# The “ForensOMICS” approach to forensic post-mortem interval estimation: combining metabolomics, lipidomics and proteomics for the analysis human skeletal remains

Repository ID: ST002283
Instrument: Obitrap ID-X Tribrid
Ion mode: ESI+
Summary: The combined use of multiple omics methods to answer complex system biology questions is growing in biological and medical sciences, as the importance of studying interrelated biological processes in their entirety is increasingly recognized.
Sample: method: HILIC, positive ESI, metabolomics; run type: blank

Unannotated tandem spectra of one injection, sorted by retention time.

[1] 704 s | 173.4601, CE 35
++++ (60-100%): m/z 147.340, 147.351, 147.360, 173.459
+++ (25-60%): m/z 52.218, 58.126, 58.298, 61.968, 67.819, 72.282, 76.249, 84.624, 96.645, 101.869, 103.375, 119.561, 147.332, 147.369

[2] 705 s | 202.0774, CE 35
++++ (60-100%): m/z 202.077
++ (5-25%): m/z 58.065, 86.096
+ (0-5%): m/z 53.892, 102.091

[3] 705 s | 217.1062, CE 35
++++ (60-100%): m/z 80.948, 155.070, 217.105
+++ (25-60%): m/z 58.065, 64.927, 69.878, 126.029

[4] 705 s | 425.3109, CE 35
++++ (60-100%): m/z 90.976, 220.934
+++ (25-60%): m/z 127.865, 136.908, 155.962, 207.055, 288.922, 303.370, 336.285

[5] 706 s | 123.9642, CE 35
++++ (60-100%): m/z 55.977, 64.915

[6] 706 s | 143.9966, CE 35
++++ (60-100%): m/z 84.959, 102.970
+++ (25-60%): m/z 55.054, 97.056

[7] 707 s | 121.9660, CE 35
++++ (60-100%): m/z 50.435, 67.771, 94.864, 107.233

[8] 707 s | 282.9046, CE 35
++++ (60-100%): m/z 89.059
+++ (25-60%): m/z 133.086
++ (5-25%): m/z 110.856, 149.095, 215.088

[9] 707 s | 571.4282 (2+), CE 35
++++ (60-100%): m/z 133.086, 147.358, 173.459, 177.112
+++ (25-60%): m/z 147.348, 147.368, 147.376, 198.641, 215.842, 219.819, 236.898, 260.013, 410.398, 505.004, 508.093, 701.928, 784.940, 835.869

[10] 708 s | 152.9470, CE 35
++++ (60-100%): m/z 89.888, 93.022, 113.019, 129.079

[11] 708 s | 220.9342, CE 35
++++ (60-100%): m/z 90.976
++ (5-25%): m/z 56.010, 74.031, 76.012, 117.069, 179.171, 206.244, 208.884

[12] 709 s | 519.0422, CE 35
++++ (60-100%): m/z 173.454, 173.464
+++ (25-60%): m/z 89.059
++ (5-25%): m/z 86.677, 102.399, 103.769, 108.590, 141.315, 148.796, 166.495, 189.213, 327.253
